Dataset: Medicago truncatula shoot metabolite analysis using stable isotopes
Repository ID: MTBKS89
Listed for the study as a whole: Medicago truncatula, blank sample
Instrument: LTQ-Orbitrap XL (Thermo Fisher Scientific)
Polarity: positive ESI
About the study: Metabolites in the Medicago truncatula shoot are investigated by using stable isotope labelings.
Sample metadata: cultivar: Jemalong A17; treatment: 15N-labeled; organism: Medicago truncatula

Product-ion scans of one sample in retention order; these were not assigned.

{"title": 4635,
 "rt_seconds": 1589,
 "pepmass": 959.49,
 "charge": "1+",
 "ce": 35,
 "MZ": [409.39, 427.37, 437.41, 440.86, 455.33, 473.20, 501.13, 518.36, 519.03, 583.41, 601.10, 604.86, 618.99, 647.48, 664.48, 665.08, 680.50, 779.33, 796.89, 812.40, 813.16, 826.87],
 "h": [6, 6, 10, 7, 24, 74, 40, 6, 41, 8, 5, 5, 37, 34, 17, 100, 5, 5, 19, 7, 10, 39]}

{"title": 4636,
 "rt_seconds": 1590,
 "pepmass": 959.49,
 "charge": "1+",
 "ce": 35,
 "MZ": [303.20, 482.47, 484.62, 519.08, 551.08, 561.66, 563.51, 599.41, 665.27, 707.75, 749.69, 768.84, 770.19, 832.55, 845.79, 855.54, 871.78, 874.21, 916.45, 928.37, 942.10, 943.89],
 "h": [12, 25, 14, 17, 14, 43, 14, 18, 20, 25, 16, 29, 17, 20, 28, 13, 15, 19, 31, 15, 100, 79]}

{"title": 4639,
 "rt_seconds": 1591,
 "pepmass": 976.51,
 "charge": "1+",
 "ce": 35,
 "MZ": [404.51, 455.06, 545.35, 598.54, 631.55, 641.28, 671.87, 698.55, 720.35, 728.68, 757.88, 783.50, 800.23, 844.68, 848.57, 861.43, 929.28, 932.55, 933.22, 944.18, 957.35, 958.38],
 "h": [15, 29, 12, 21, 15, 19, 26, 36, 19, 100, 28, 35, 31, 85, 30, 37, 33, 23, 31, 34, 14, 29]}

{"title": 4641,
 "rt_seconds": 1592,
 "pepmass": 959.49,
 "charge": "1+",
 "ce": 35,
 "MZ": [427.36, 437.29, 455.22, 473.21, 500.74, 501.39, 519.03, 583.22, 601.09, 619.11, 629.06, 633.38, 647.30, 650.85, 664.47, 665.09, 779.01, 797.06, 812.33, 812.94, 826.38, 827.13],
 "h": [6, 6, 26, 74, 7, 31, 50, 10, 7, 31, 8, 6, 34, 6, 20, 100, 5, 18, 5, 11, 8, 21]}

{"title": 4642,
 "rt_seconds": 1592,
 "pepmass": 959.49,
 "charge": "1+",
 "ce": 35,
 "MZ": [311.39, 433.13, 553.35, 616.48, 626.57, 662.72, 690.14, 703.56, 740.81, 784.17, 786.53, 798.48, 856.62, 873.09, 892.41, 910.24, 916.27, 924.56, 927.26, 928.30, 931.37, 942.33],
 "h": [36, 15, 13, 37, 15, 22, 14, 15, 14, 36, 15, 23, 34, 26, 19, 18, 41, 21, 33, 18, 13, 100]}

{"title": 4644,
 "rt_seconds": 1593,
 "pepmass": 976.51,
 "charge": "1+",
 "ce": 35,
 "MZ": [473.53, 665.49, 669.44, 718.87, 772.50, 777.66, 780.38, 781.17, 783.11, 788.46, 795.31, 798.54, 803.77, 814.42, 820.47, 847.52, 930.66, 931.49, 932.67, 944.30, 948.94, 958.60],
 "h": [12, 92, 27, 21, 100, 38, 18, 13, 26, 22, 36, 39, 21, 78, 24, 19, 15, 22, 37, 22, 13, 99]}

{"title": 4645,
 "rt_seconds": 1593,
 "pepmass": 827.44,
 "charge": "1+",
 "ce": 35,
 "MZ": [265.44, 285.41, 343.97, 395.18, 473.06, 483.58, 501.19, 518.68, 601.16, 628.86, 665.06, 681.46, 683.39, 729.37, 751.41, 765.77, 783.20, 791.22, 794.60, 795.20, 796.49, 809.42],
 "h": [10, 15, 12, 17, 51, 52, 20, 14, 12, 24, 10, 9, 14, 15, 14, 23, 100, 20, 42, 71, 17, 47]}

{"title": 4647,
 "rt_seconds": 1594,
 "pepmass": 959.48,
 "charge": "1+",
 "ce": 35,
 "MZ": [409.39, 427.31, 437.32, 441.06, 455.21, 473.25, 501.30, 518.97, 583.26, 601.01, 604.99, 618.99, 629.12, 647.26, 664.94, 680.77, 778.95, 797.00, 813.02, 826.53, 827.18, 940.77],
 "h": [4, 6, 7, 7, 22, 54, 32, 40, 5, 4, 4, 22, 5, 28, 100, 5, 6, 11, 12, 12, 17, 4]}

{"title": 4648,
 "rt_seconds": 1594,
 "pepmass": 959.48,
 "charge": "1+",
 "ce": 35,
 "MZ": [424.28, 432.24, 481.41, 519.95, 600.31, 602.26, 636.58, 692.50, 701.36, 752.98, 760.35, 808.44, 814.12, 879.01, 905.16, 910.12, 912.28, 916.02, 916.63, 924.27, 926.33, 928.26],
 "h": [24, 27, 80, 35, 36, 28, 44, 16, 43, 31, 19, 51, 22, 100, 85, 32, 22, 65, 53, 20, 19, 47]}

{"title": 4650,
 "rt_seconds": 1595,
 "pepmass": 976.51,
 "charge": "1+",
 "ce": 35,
 "MZ": [342.01, 480.14, 589.84, 637.54, 656.92, 658.00, 733.60, 743.88, 748.11, 769.08, 772.47, 799.75, 801.62, 813.54, 814.83, 816.51, 841.44, 884.68, 914.74, 915.83, 930.51, 958.35],
 "h": [23, 26, 22, 19, 24, 21, 54, 46, 48, 28, 68, 65, 100, 50, 26, 25, 61, 25, 29, 79, 85, 94]}

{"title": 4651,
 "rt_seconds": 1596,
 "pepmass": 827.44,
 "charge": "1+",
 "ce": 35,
 "MZ": [313.20, 372.85, 453.65, 455.03, 457.27, 472.25, 473.36, 485.64, 489.29, 501.08, 519.33, 647.50, 653.49, 664.86, 685.53, 697.41, 748.50, 778.12, 783.06, 795.43, 807.13, 809.37],
 "h": [24, 26, 40, 46, 48, 25, 48, 34, 26, 80, 47, 53, 23, 36, 34, 52, 29, 34, 100, 46, 38, 55]}

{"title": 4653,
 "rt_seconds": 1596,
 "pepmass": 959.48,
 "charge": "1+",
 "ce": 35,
 "MZ": [409.16, 427.33, 437.25, 441.07, 454.75, 455.42, 473.19, 501.13, 519.07, 583.22, 601.08, 618.47, 619.14, 629.29, 647.40, 650.67, 664.54, 665.23, 680.91, 796.96, 812.88, 826.95],
 "h": [7, 6, 8, 8, 7, 17, 61, 32, 40, 8, 6, 5, 26, 5, 35, 5, 17, 100, 5, 16, 16, 26]}

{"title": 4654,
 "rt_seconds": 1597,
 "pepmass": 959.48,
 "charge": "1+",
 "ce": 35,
 "MZ": [405.08, 417.21, 469.69, 518.41, 568.91, 573.63, 594.41, 607.51, 672.45, 703.52, 755.48, 757.02, 780.41, 784.15, 858.89, 869.41, 900.66, 916.37, 928.21, 941.48, 942.29, 944.67],
 "h": [24, 48, 26, 20, 19, 46, 54, 46, 18, 20, 41, 40, 16, 20, 25, 57, 19, 54, 100, 34, 47, 48]}

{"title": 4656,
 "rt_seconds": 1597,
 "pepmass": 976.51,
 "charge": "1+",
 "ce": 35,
 "MZ": [569.41, 610.61, 629.38, 633.78, 645.13, 660.13, 664.99, 676.97, 734.48, 746.99, 752.59, 768.36, 799.93, 822.20, 830.12, 912.36, 915.54, 932.62, 944.29, 948.03, 957.19, 958.34],
 "h": [32, 48, 39, 33, 41, 31, 80, 49, 31, 35, 30, 36, 67, 62, 79, 99, 30, 39, 31, 40, 37, 100]}

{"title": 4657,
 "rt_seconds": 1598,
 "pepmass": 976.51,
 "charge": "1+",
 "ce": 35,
 "MZ": [413.26, 431.57, 449.07, 566.82, 583.29, 600.52, 670.56, 672.60, 710.34, 763.65, 764.98, 783.45, 801.38, 843.59, 847.60, 891.54, 931.65, 933.00, 933.65, 948.65, 952.10, 959.44],
 "h": [21, 38, 40, 19, 39, 23, 20, 21, 24, 31, 70, 20, 34, 21, 30, 17, 24, 84, 55, 33, 33, 100]}

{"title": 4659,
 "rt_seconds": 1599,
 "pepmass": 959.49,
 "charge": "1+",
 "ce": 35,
 "MZ": [427.26, 437.23, 439.32, 441.15, 455.26, 472.66, 473.35, 501.22, 518.96, 565.15, 583.24, 601.14, 618.95, 628.94, 647.49, 664.51, 665.24, 779.16, 796.82, 812.65, 827.02, 941.23],
 "h": [7, 10, 7, 6, 22, 12, 60, 34, 53, 5, 6, 8, 31, 8, 29, 28, 100, 7, 17, 16, 33, 9]}

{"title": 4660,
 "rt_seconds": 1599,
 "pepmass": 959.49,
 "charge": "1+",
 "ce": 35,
 "MZ": [369.98, 455.47, 609.84, 615.54, 669.60, 672.23, 692.55, 752.94, 770.14, 777.36, 779.53, 833.62, 836.32, 838.17, 872.32, 903.30, 910.38, 915.76, 916.61, 928.52, 931.60, 942.09],
 "h": [21, 12, 18, 12, 27, 12, 15, 16, 19, 16, 12, 20, 17, 21, 20, 19, 35, 12, 26, 17, 19, 100]}

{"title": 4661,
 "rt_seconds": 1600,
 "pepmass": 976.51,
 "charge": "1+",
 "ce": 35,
 "MZ": [519.18, 520.93, 542.61, 665.25, 712.46, 737.62, 739.05, 769.01, 774.32, 782.21, 799.85, 877.91, 886.46, 888.70, 913.21, 914.61, 926.60, 930.37, 931.72, 944.59, 947.44, 948.50],
 "h": [19, 36, 20, 26, 21, 29, 22, 57, 21, 26, 62, 21, 39, 28, 25, 20, 59, 69, 100, 20, 28, 26]}

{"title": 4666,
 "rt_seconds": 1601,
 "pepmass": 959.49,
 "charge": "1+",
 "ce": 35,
 "MZ": [444.36, 469.32, 489.35, 546.01, 589.36, 619.05, 650.96, 674.94, 713.38, 735.42, 738.88, 763.33, 779.73, 783.23, 797.31, 807.43, 836.23, 871.36, 900.58, 915.43, 916.03, 941.49],
 "h": [28, 10, 12, 24, 16, 11, 13, 10, 11, 11, 14, 12, 13, 12, 14, 28, 19, 15, 12, 84, 16, 100]}

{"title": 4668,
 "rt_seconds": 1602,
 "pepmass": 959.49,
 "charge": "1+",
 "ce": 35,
 "MZ": [393.37, 473.35, 478.13, 498.00, 502.42, 584.35, 593.55, 598.99, 619.27, 634.69, 702.24, 712.06, 766.99, 768.50, 792.21, 797.51, 824.43, 864.86, 916.38, 923.81, 924.68, 942.14],
 "h": [45, 54, 25, 28, 59, 53, 56, 32, 36, 33, 48, 32, 40, 43, 36, 65, 28, 45, 79, 56, 49, 100]}

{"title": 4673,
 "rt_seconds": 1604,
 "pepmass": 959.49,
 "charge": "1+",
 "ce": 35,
 "MZ": [381.29, 437.08, 483.24, 540.57, 603.23, 621.42, 644.84, 675.08, 735.45, 763.31, 771.25, 774.89, 779.51, 783.07, 798.75, 847.56, 899.69, 915.67, 927.45, 940.69, 941.45, 943.03],
 "h": [27, 21, 12, 14, 13, 20, 21, 12, 16, 20, 14, 18, 20, 30, 16, 17, 27, 100, 14, 12, 31, 24]}

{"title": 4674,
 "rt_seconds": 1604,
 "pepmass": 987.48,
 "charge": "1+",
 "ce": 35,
 "MZ": [309.44, 366.43, 461.41, 475.17, 545.85, 558.31, 627.16, 761.34, 780.74, 783.61, 805.42, 807.46, 810.95, 855.25, 871.26, 897.36, 911.66, 937.43, 943.30, 951.55, 955.06, 969.28],
 "h": [20, 19, 19, 22, 15, 18, 20, 15, 17, 28, 27, 17, 50, 24, 15, 16, 29, 33, 59, 28, 28, 100]}

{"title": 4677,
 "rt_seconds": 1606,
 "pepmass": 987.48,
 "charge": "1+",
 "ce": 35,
 "MZ": [307.13, 455.34, 469.05, 473.14, 501.22, 518.94, 743.14, 760.70, 761.32, 770.64, 771.40, 778.77, 789.10, 806.47, 807.17, 825.00, 933.22, 940.79, 950.99, 967.51, 968.58, 969.31],
 "h": [13, 40, 33, 31, 64, 43, 22, 14, 31, 12, 25, 33, 80, 24, 100, 93, 19, 14, 41, 12, 40, 37]}

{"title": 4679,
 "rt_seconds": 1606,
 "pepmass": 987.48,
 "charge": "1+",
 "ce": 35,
 "MZ": [305.34, 433.64, 479.03, 483.37, 526.73, 601.14, 646.59, 663.76, 708.76, 739.41, 743.95, 765.75, 825.60, 826.22, 849.89, 878.57, 915.09, 930.59, 944.23, 944.84, 963.30, 970.37],
 "h": [57, 30, 41, 37, 63, 54, 33, 37, 31, 42, 57, 63, 74, 34, 37, 31, 39, 37, 95, 31, 61, 100]}

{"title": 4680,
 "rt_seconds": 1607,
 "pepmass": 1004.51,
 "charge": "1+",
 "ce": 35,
 "MZ": [391.32, 407.69, 535.25, 560.54, 589.18, 603.29, 619.39, 630.29, 675.64, 696.72, 725.47, 726.41, 728.38, 866.47, 872.11, 883.42, 942.61, 960.48, 968.46, 972.45, 986.28, 987.32],
 "h": [23, 22, 21, 20, 37, 38, 42, 21, 38, 20, 63, 76, 40, 14, 14, 41, 27, 87, 29, 22, 100, 13]}

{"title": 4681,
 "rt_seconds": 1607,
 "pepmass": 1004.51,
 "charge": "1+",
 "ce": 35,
 "MZ": [497.09, 578.23, 594.29, 596.57, 665.09, 671.16, 685.32, 727.47, 758.65, 799.50, 801.71, 811.26, 819.32, 830.48, 843.47, 844.64, 936.13, 941.60, 953.62, 961.44, 973.61, 987.39],
 "h": [18, 12, 20, 16, 13, 13, 18, 13, 36, 21, 17, 18, 13, 23, 31, 15, 30, 21, 16, 55, 100, 49]}

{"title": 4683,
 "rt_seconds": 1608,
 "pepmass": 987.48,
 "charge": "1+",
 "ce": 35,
 "MZ": [306.90, 455.45, 457.24, 468.90, 473.18, 483.26, 501.11, 518.48, 519.19, 725.23, 743.13, 761.29, 771.09, 779.21, 789.11, 806.36, 807.17, 824.62, 825.29, 932.99, 951.03, 969.13],
 "h": [16, 30, 13, 34, 38, 14, 50, 12, 59, 15, 20, 32, 46, 15, 100, 27, 99, 46, 57, 21, 40, 51]}

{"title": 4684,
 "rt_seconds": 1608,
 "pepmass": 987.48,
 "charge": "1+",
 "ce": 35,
 "MZ": [341.34, 379.16, 439.40, 486.36, 501.36, 583.49, 618.61, 630.39, 705.58, 716.42, 740.53, 795.32, 826.18, 846.29, 847.63, 852.24, 866.37, 926.87, 943.75, 944.42, 956.24, 969.99],
 "h": [26, 21, 13, 33, 19, 24, 22, 24, 28, 43, 18, 34, 24, 20, 17, 23, 17, 14, 33, 100, 68, 76]}

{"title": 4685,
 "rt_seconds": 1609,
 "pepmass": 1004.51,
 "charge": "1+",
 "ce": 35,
 "MZ": [473.21, 500.98, 530.21, 619.18, 623.32, 625.35, 641.31, 666.06, 725.48, 726.43, 738.48, 791.02, 810.86, 841.56, 874.42, 914.20, 916.70, 954.34, 959.37, 960.40, 972.26, 986.39],
 "h": [18, 11, 12, 33, 10, 12, 16, 11, 26, 11, 13, 24, 13, 13, 14, 10, 10, 17, 100, 97, 32, 26]}

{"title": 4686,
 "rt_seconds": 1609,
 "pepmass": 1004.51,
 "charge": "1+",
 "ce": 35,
 "MZ": [326.29, 352.62, 453.37, 550.28, 561.03, 645.29, 697.53, 705.57, 822.28, 829.31, 843.19, 873.29, 894.66, 916.50, 930.40, 944.70, 950.82, 958.17, 961.03, 961.81, 973.47, 987.09],
 "h": [24, 38, 25, 23, 24, 33, 44, 31, 26, 85, 30, 45, 26, 24, 29, 27, 28, 51, 59, 31, 67, 100]}

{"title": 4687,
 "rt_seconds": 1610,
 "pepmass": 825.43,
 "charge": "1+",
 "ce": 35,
 "MZ": [455.36, 501.23, 513.80, 519.05, 626.98, 645.32, 649.35, 681.20, 705.55, 708.08, 719.58, 727.11, 749.23, 762.64, 763.50, 781.38, 789.33, 792.41, 793.12, 807.00, 808.34, 813.99],
 "h": [16, 15, 20, 12, 17, 14, 14, 13, 21, 14, 13, 16, 16, 14, 15, 100, 36, 19, 40, 65, 12, 13]}

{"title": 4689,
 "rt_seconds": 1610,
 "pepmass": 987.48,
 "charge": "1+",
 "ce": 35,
 "MZ": [455.36, 457.45, 468.93, 473.32, 501.30, 519.20, 649.17, 742.75, 761.17, 771.16, 778.69, 789.27, 807.00, 824.56, 825.23, 933.31, 940.74, 950.15, 951.07, 967.17, 968.30, 969.27],
 "h": [38, 30, 21, 34, 46, 39, 23, 21, 35, 24, 23, 79, 95, 21, 100, 16, 22, 16, 31, 23, 45, 63]}

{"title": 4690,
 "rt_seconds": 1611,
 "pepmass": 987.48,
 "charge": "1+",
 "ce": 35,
 "MZ": [288.65, 434.11, 477.66, 573.07, 601.29, 680.65, 717.35, 741.65, 746.22, 781.64, 794.89, 822.46, 827.63, 898.26, 902.66, 932.42, 942.36, 943.78, 944.60, 969.98, 970.64, 971.25],
 "h": [17, 26, 21, 19, 15, 22, 75, 28, 19, 17, 40, 10, 38, 18, 31, 14, 23, 15, 66, 100, 33, 14]}

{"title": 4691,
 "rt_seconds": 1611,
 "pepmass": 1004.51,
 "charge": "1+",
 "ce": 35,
 "MZ": [427.16, 508.55, 616.15, 619.30, 625.65, 724.97, 725.75, 796.27, 815.58, 872.32, 889.80, 898.22, 916.42, 941.35, 942.64, 955.71, 959.78, 960.56, 971.99, 981.29, 985.86, 986.50],
 "h": [16, 20, 19, 13, 15, 17, 49, 14, 18, 13, 13, 16, 57, 17, 25, 24, 34, 100, 24, 13, 73, 95]}

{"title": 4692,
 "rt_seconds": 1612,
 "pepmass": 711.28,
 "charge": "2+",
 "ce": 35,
 "MZ": [394.25, 460.18, 508.86, 519.24, 520.47, 542.34, 623.21, 630.36, 632.20, 640.74, 645.22, 661.35, 678.64, 679.30, 692.47, 693.33, 721.05, 787.19, 833.37, 879.32, 1011.28, 1289.21],
 "h": [9, 31, 11, 10, 9, 34, 11, 20, 17, 14, 22, 14, 13, 16, 15, 24, 12, 11, 22, 100, 27, 29]}

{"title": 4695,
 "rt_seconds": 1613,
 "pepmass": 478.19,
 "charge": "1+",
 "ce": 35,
 "MZ": [235.10, 236.10, 253.16, 321.00, 339.05, 340.13, 357.05, 358.12, 441.90, 442.78, 443.89, 460.88, 462.03],
 "h": [31, 4, 7, 3, 100, 10, 48, 4, 7, 77, 5, 88, 6]}

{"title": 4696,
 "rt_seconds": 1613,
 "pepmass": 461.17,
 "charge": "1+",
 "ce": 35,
 "MZ": [235.21, 237.14, 253.18, 299.17, 339.02, 357.02, 415.23, 416.47, 417.44, 424.79, 442.22, 443.04],
 "h": [11, 5, 3, 3, 56, 19, 2, 3, 10, 2, 24, 100]}

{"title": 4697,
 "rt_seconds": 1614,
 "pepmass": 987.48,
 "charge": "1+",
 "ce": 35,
 "MZ": [320.10, 439.33, 527.15, 575.55, 577.88, 607.20, 739.59, 824.54, 825.56, 864.88, 866.53, 883.14, 899.15, 907.27, 925.41, 927.53, 937.10, 939.24, 942.34, 943.53, 959.42, 969.42],
 "h": [16, 23, 52, 43, 13, 29, 16, 23, 18, 33, 14, 27, 30, 17, 18, 18, 42, 21, 13, 90, 19, 100]}

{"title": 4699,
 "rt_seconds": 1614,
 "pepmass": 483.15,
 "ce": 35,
 "MZ": [275.24, 291.34, 335.26, 353.22, 379.32, 395.22, 397.26, 439.21, 465.16],
 "h": [4, 14, 54, 5, 39, 25, 17, 100, 5]}

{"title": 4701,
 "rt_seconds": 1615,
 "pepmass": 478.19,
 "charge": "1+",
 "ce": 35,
 "MZ": [235.05, 236.19, 253.05, 321.10, 339.02, 340.12, 357.03, 358.08, 435.27, 441.68, 442.80, 444.15, 460.25, 460.93, 461.95],
 "h": [31, 3, 9, 3, 100, 10, 49, 4, 2, 6, 87, 2, 12, 75, 7]}

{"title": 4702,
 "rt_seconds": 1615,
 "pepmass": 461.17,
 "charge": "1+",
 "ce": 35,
 "MZ": [234.99, 237.08, 253.04, 299.11, 338.99, 357.03, 416.83, 417.44, 425.07, 442.08, 442.83],
 "h": [14, 2, 5, 3, 49, 19, 2, 15, 3, 15, 100]}

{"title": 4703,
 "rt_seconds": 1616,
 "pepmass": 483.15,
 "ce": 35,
 "MZ": [275.20, 291.30, 335.25, 353.22, 379.20, 395.21, 397.24, 439.30, 465.26],
 "h": [4, 11, 54, 5, 35, 22, 16, 100, 5]}

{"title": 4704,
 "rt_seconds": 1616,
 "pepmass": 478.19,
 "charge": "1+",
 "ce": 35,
 "MZ": [218.19, 235.06, 236.18, 253.05, 254.12, 321.26, 322.24, 339.02, 340.05, 357.07, 358.04, 435.34, 441.69, 442.77, 443.79, 460.43, 461.06, 461.89],
 "h": [2, 25, 27, 8, 7, 3, 2, 66, 100, 39, 44, 11, 6, 58, 83, 16, 60, 82]}

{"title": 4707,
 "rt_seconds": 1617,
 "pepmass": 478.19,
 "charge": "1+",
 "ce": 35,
 "MZ": [235.00, 236.26, 253.08, 321.13, 339.01, 340.03, 357.07, 358.16, 441.13, 442.14, 442.86, 443.98, 459.08, 460.86, 461.94],
 "h": [28, 4, 8, 3, 100, 12, 49, 4, 2, 10, 75, 6, 3, 84, 7]}

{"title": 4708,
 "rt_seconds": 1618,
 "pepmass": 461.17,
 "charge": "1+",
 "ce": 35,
 "MZ": [149.10, 213.24, 217.36, 235.09, 237.31, 253.09, 299.24, 321.26, 338.57, 339.19, 357.06, 374.56, 375.36, 397.29, 414.83, 417.31, 424.79, 428.89, 442.49, 443.13, 445.35, 452.26],
 "h": [2, 3, 3, 23, 3, 9, 27, 2, 26, 66, 38, 3, 5, 2, 2, 76, 3, 2, 100, 91, 2, 4]}

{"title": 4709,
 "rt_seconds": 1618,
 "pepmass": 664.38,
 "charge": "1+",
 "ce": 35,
 "MZ": [216.99, 268.98, 307.13, 323.11, 401.26, 484.78, 493.03, 506.14, 507.33, 528.96, 540.31, 541.23, 588.39, 613.51, 614.30, 619.25, 620.38, 628.38, 631.52, 632.19, 646.19],
 "h": [3, 2, 2, 2, 3, 8, 3, 2, 3, 2, 10, 12, 2, 2, 13, 2, 4, 3, 4, 27, 100]}

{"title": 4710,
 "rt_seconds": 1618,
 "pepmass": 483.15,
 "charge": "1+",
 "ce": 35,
 "MZ": [231.18, 275.24, 291.31, 335.24, 353.19, 379.28, 395.34, 397.27, 437.38, 439.20, 451.18, 464.56, 465.20],
 "h": [2, 4, 13, 52, 5, 38, 23, 15, 2, 100, 3, 2, 7]}

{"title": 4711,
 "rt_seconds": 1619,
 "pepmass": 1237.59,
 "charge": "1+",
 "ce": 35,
 "MZ": [419.69, 561.54, 570.57, 647.53, 811.22, 874.49, 911.04, 919.23, 937.80, 1029.28, 1041.04, 1066.47, 1117.43, 1151.25, 1169.55, 1193.35, 1205.54, 1219.45],
 "h": [5, 7, 9, 12, 17, 16, 12, 6, 8, 7, 4, 4, 5, 28, 11, 100, 3, 7]}

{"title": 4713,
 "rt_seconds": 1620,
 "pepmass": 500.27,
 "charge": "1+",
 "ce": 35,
 "MZ": [216.87, 230.94, 248.98, 266.13, 266.91, 303.07, 320.88, 392.67, 411.19, 446.74, 455.15, 464.98, 467.26, 468.26, 480.69, 481.33, 482.27, 482.95],
 "h": [3, 27, 100, 2, 3, 8, 9, 4, 4, 2, 3, 4, 3, 2, 2, 5, 14, 27]}

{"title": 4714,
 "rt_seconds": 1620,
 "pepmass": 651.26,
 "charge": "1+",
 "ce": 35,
 "MZ": [287.31, 305.19, 527.20, 575.30, 618.21, 619.27, 632.37, 633.33],
 "h": [4, 6, 5, 3, 21, 69, 32, 100]}

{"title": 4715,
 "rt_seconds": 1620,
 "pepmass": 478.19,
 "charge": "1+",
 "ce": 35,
 "MZ": [217.11, 235.08, 253.14, 321.15, 339.08, 357.14, 441.96, 442.74, 460.36, 461.01],
 "h": [3, 32, 7, 3, 100, 46, 9, 68, 18, 50]}

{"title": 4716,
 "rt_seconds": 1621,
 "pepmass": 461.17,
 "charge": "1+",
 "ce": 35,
 "MZ": [213.16, 235.08, 253.21, 255.21, 298.70, 299.31, 315.37, 338.96, 357.11, 375.24, 378.74, 415.18, 416.46, 417.24, 424.98, 429.23, 440.26, 442.20, 442.99, 443.96, 445.21, 452.49],
 "h": [3, 10, 5, 6, 3, 29, 4, 47, 16, 16, 3, 4, 10, 70, 7, 6, 3, 25, 100, 3, 7, 8]}

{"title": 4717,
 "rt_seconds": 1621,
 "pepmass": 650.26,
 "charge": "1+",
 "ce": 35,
 "MZ": [304.21, 305.26, 526.33, 574.28, 605.45, 617.20, 618.19, 631.49, 632.37],
 "h": [5, 3, 4, 4, 2, 22, 65, 33, 100]}

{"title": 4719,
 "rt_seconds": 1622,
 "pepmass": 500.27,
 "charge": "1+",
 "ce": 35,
 "MZ": [217.01, 231.02, 248.92, 266.54, 303.11, 321.10, 392.63, 464.96, 481.69, 482.79],
 "h": [2, 27, 100, 3, 9, 7, 5, 3, 4, 37]}

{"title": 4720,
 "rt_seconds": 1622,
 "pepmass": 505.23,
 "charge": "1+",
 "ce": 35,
 "MZ": [287.10, 401.33, 417.29],
 "h": [100, 7, 15]}

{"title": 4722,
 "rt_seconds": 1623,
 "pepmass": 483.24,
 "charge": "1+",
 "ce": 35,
 "MZ": [213.10, 230.95, 235.13, 248.91, 275.22, 291.31, 303.02, 321.03, 335.30, 341.03, 379.27, 395.34, 397.37, 419.43, 421.65, 437.32, 439.24, 447.34, 451.11, 462.08, 465.18, 474.29],
 "h": [4, 53, 8, 46, 5, 12, 85, 28, 41, 7, 36, 19, 11, 6, 5, 8, 100, 9, 5, 4, 48, 7]}

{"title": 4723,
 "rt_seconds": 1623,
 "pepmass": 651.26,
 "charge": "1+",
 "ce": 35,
 "MZ": [287.34, 305.21, 527.17, 575.34, 618.36, 619.31, 632.54, 633.31],
 "h": [2, 6, 8, 3, 15, 55, 18, 100]}

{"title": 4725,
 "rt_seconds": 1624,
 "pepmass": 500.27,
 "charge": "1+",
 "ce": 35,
 "MZ": [216.90, 230.97, 248.96, 266.46, 303.12, 321.07, 392.86, 464.74, 481.93, 482.87],
 "h": [2, 27, 100, 3, 9, 8, 3, 4, 5, 35]}

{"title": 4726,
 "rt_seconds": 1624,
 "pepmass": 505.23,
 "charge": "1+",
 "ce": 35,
 "MZ": [287.11, 401.15, 417.24],
 "h": [100, 8, 14]}

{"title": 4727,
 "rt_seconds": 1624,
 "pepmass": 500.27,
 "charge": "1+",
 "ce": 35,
 "MZ": [216.85, 231.01, 248.92, 261.11, 266.74, 303.11, 321.09, 392.83, 397.36, 446.90, 457.40, 464.10, 464.90, 468.40, 481.22, 482.71],
 "h": [3, 25, 100, 3, 5, 8, 8, 2, 2, 2, 6, 3, 5, 2, 5, 100]}

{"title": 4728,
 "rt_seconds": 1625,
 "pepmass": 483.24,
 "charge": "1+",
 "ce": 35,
 "MZ": [145.04, 199.20, 213.15, 231.09, 235.16, 249.00, 303.06, 320.51, 321.15, 335.26, 337.08, 338.94, 379.14, 392.54, 395.40, 397.29, 419.30, 437.30, 439.23, 447.26, 464.53, 465.15],
 "h": [5, 6, 6, 78, 7, 57, 100, 11, 28, 18, 16, 8, 11, 5, 12, 6, 6, 9, 60, 9, 9, 39]}

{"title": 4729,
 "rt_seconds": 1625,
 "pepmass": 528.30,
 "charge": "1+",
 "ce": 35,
 "MZ": [212.99, 230.97, 247.58, 248.92, 303.11, 309.59, 310.22, 313.31, 319.12, 320.92, 337.02, 355.16, 392.67, 424.03, 482.78, 483.50, 484.30, 494.59, 495.42, 496.25, 509.48, 510.39],
 "h": [5, 55, 3, 82, 13, 34, 100, 3, 3, 5, 4, 3, 3, 19, 2, 2, 3, 4, 30, 54, 3, 3]}

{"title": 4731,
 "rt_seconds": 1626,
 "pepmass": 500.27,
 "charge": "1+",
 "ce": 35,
 "MZ": [216.74, 230.94, 248.94, 266.90, 303.20, 320.90, 392.24, 464.43, 482.08, 482.84],
 "h": [2, 26, 100, 3, 8, 8, 2, 3, 6, 28]}
